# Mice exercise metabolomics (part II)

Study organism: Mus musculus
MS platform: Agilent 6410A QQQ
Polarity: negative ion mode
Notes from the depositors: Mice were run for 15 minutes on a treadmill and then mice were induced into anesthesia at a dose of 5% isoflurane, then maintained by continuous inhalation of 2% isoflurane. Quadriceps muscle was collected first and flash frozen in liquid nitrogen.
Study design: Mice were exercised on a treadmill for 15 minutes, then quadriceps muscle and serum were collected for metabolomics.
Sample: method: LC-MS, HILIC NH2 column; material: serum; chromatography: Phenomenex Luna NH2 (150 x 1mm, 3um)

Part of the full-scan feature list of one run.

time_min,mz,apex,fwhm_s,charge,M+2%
25.87,234.927,3.5e3,30,-,-
25.89,292.897,3.3e3,54,-,-
25.89,173.963,3.0e3,10,-,-
25.94,233.929,3.8e3,44,-,-
25.99,136.941,4.5e3,66,-,-
26.02,966.001,8.2e3,437,-,-
26.12,288.915,6.0e3,75,-,-
26.12,255.238,3.5e3,74,-,-
26.27,207.074,9.5e3,44,-,-
26.29,234.928,3.2e3,23,-,-
26.30,312.912,5.8e3,33,-,-
26.32,174.960,3.2e3,39,-,-
26.39,257.930,2.9e3,82,-,-
26.40,233.932,3.9e3,4,-,-
26.47,330.924,4.4e3,81,-,-
26.49,336.905,7.7e3,33,-,-
26.49,233.929,3.6e3,9,-,-
26.50,258.925,9.5e3,9,-,-
26.50,234.927,3.0e3,10,-,-
26.54,232.928,2.1e4,9,-,-
26.60,207.073,9.6e3,9,-,-
26.60,136.940,4.5e3,9,-,-
26.60,173.962,3.3e3,39,-,-
26.65,258.929,8.6e3,23,-,-
26.70,312.916,4.4e3,6,-,-
26.70,330.927,3.7e3,25,-,-
26.74,286.918,1.3e4,63,-,-
26.74,173.963,4.1e3,6,-,-
26.75,312.914,4.5e3,48,-,-
26.77,172.964,3.4e4,34,-,-
26.77,174.962,3.7e3,52,-,-
26.82,292.897,3.8e3,81,-,-
26.84,232.933,2.3e4,23,-,-
26.85,176.055,2.9e3,11,-,-
26.87,503.282,3.1e3,43,-,-
26.89,235.192,2.9e3,6,-,-
26.90,487.290,4.7e3,21,1,-
26.90,257.826,3.2e3,70,-,-
26.94,247.051,9.0e3,11,-,-
26.94,433.303,3.1e3,18,-,-
26.94,209.944,2.7e3,11,-,-
26.97,288.916,6.3e3,33,-,-
26.97,489.285,3.1e3,44,1,-
27.00,175.051,2.1e4,23,-,-
27.00,209.941,2.8e3,20,-,-
27.02,364.895,3.0e3,90,-,-
27.05,227.207,3.0e3,12,-,-
27.07,172.964,2.4e4,67,-,-
27.07,154.953,1.3e4,52,-,-
27.07,265.154,5.8e3,10,1,-
27.07,487.289,4.1e3,30,-,-
27.09,232.931,2.1e4,52,-,-
27.09,136.942,3.6e3,49,-,-
27.12,248.980,2.4e4,9,1,-
27.12,249.043,5.8e3,71,1,7
27.14,210.938,9.8e3,49,-,-
27.15,325.025,2.8e3,68,-,-
27.22,288.915,6.5e3,70,-,-
27.22,233.931,3.7e3,42,-,-
27.22,234.929,3.5e3,15,-,-
27.32,261.063,3.3e3,18,-,-
27.39,286.918,1.4e4,70,-,-
27.42,336.905,3.1e3,66,-,-
27.45,233.930,3.6e3,48,-,-
27.47,234.929,3.7e3,48,-,-
27.47,261.061,3.1e3,19,-,-
27.64,157.129,2.7e3,52,-,-
27.77,194.912,3.2e3,43,-,-
28.00,247.048,1.1e4,66,1,39
28.02,175.049,2.4e4,67,-,-
28.04,285.106,2.9e3,49,-,-
28.05,154.952,7.4e3,14,-,-
28.07,210.937,7.6e3,14,-,-
28.10,208.940,1.7e4,11,-,-
28.10,249.042,4.2e3,14,-,-
28.12,157.128,3.0e3,14,-,-
28.14,194.912,3.4e3,17,-,-
28.15,283.270,2.9e3,52,-,-
28.19,232.927,1.6e4,5,-,-
28.19,248.975,3.8e3,5,-,-
28.19,261.062,3.0e3,25,-,-
28.19,285.103,2.8e3,4,-,-
28.20,208.938,1.6e4,5,-,-
28.22,980.017,6.0e4,441,1,-
28.22,955.973,2.4e4,441,-,-
28.22,805.988,7.4e3,92,-,-
28.37,978.980,9.0e3,4,-,-
28.39,288.917,5.0e3,20,-,-
28.39,285.108,3.0e3,13,-,-
28.39,982.016,2.8e3,302,-,-
28.44,286.915,1.1e4,8,1,-
28.44,154.952,6.5e3,53,-,-
28.44,249.044,4.6e3,12,-,-
28.50,258.926,3.5e3,33,-,-
28.52,232.930,1.5e4,51,-,-
28.52,157.128,3.2e3,71,-,-
28.54,172.963,1.2e4,32,1,-
28.55,208.940,1.6e4,66,-,-
28.75,175.048,2.6e4,30,-,-
28.79,247.046,1.2e4,32,-,-
28.80,283.269,3.9e3,68,-,-
28.90,210.937,7.1e3,41,-,-
28.90,261.064,3.4e3,8,-,-
28.92,175.049,2.5e4,24,-,-
29.07,258.926,3.4e3,87,-,-
29.24,248.978,4.4e3,55,-,-
29.27,232.928,1.3e4,17,-,-
29.30,194.911,3.3e3,102,-,-
29.34,208.075,3.0e3,155,-,-
29.39,248.975,4.5e3,15,-,-
29.40,207.074,1.7e4,68,-,-
29.42,172.965,1.0e4,22,-,-
29.44,285.105,3.5e3,61,-,-
29.47,283.271,3.8e3,29,-,-
29.47,261.064,3.6e3,34,-,-
29.49,247.047,1.2e4,44,1,-
29.60,157.131,3.2e3,9,-,-
29.64,154.954,5.0e3,20,-,-
29.64,194.914,2.9e3,18,1,-
29.65,233.932,2.7e3,17,-,-
29.69,210.939,6.5e3,17,-,-
29.69,249.042,5.7e3,82,-,-
29.70,175.050,2.6e4,28,-,-
29.70,176.050,3.5e3,88,-,-
29.75,208.938,1.4e4,228,-,-
29.85,210.936,6.6e3,228,-,-
29.92,154.951,5.1e3,183,-,-
30.00,286.915,8.6e3,228,-,-
30.14,288.914,4.1e3,82,-,-
30.17,207.074,1.8e4,103,-,-
30.17,283.269,4.0e3,75,-,-
30.19,194.911,2.8e3,34,-,-
30.25,175.047,2.7e4,228,-,-
30.47,255.238,8.0e3,175,-,-
30.50,157.128,3.3e3,61,-,-
30.54,247.046,1.4e4,61,-,-
30.67,258.925,3.3e3,123,-,-
30.77,172.961,8.3e3,19,-,-
30.97,283.272,3.7e3,9,-,-
30.99,288.913,3.7e3,15,-,-
31.00,325.023,2.7e3,17,-,-
31.04,285.104,4.1e3,30,-,-
31.05,157.127,3.5e3,61,-,-
31.10,172.962,8.2e3,65,-,-
31.20,283.268,4.0e3,37,-,-
31.22,232.928,1.1e4,142,-,-
31.25,249.043,5.7e3,8,-,-
31.25,288.913,3.4e3,43,-,-
31.57,255.235,7.9e3,19,-,-
31.89,207.073,1.8e4,126,-,-
31.92,193.058,2.8e3,228,-,-
31.94,255.236,8.6e3,25,-,-
31.94,288.914,3.1e3,24,-,-
32.14,208.073,2.7e3,30,-,-
32.22,172.961,7.3e3,76,-,-
32.37,249.038,5.9e3,12,-,-
32.40,210.932,5.4e3,12,-,-
32.42,255.234,7.8e3,12,-,-
32.42,248.974,6.8e3,19,-,-
32.45,208.936,1.1e4,19,-,-
32.50,957.970,9.1e3,302,-,-
32.57,261.060,5.1e3,149,-,-
32.62,285.104,4.2e3,130,-,-
32.65,258.924,3.1e3,54,-,-
32.74,325.022,2.7e3,46,-,-
32.79,283.267,4.1e3,107,-,-
32.85,288.912,3.5e3,46,-,-
32.87,154.950,3.5e3,44,-,-
33.00,119.033,3.8e3,307,-,-
33.04,208.074,2.7e3,60,-,-
33.05,249.041,6.4e3,212,-,-
33.12,176.049,3.4e3,8,-,-
33.15,996.012,8.4e3,302,-,-
33.15,157.126,4.0e3,125,-,-
33.22,176.049,3.7e3,145,-,-
33.24,248.976,7.0e3,241,-,-
33.25,247.045,1.5e4,163,1,-
33.34,255.236,7.9e3,73,-,-
33.37,980.017,5.8e4,303,1,-
33.37,955.973,2.7e4,303,1,-
33.37,966.001,6.8e3,302,1,-
33.37,805.988,5.2e3,305,-,-
33.42,248.984,6.8e3,5,-,-
33.44,207.080,1.7e4,5,-,-
33.44,283.275,3.2e3,5,-,-
33.44,288.921,2.9e3,5,-,-
33.44,258.932,2.6e3,5,-,-
33.45,172.969,6.9e3,5,-,-
33.47,255.244,7.4e3,5,1,-
33.52,193.058,2.8e3,15,-,-
33.70,207.072,1.7e4,65,-,-
33.74,286.915,6.1e3,66,-,-
33.82,176.049,3.5e3,29,-,-
33.84,154.950,3.7e3,64,-,-
33.85,283.268,3.9e3,24,-,-
33.87,232.928,8.9e3,65,-,-
33.94,157.126,3.3e3,65,1,-
34.09,210.935,5.8e3,36,-,-
34.12,176.048,2.9e3,64,-,-
34.55,258.924,2.9e3,70,-,-
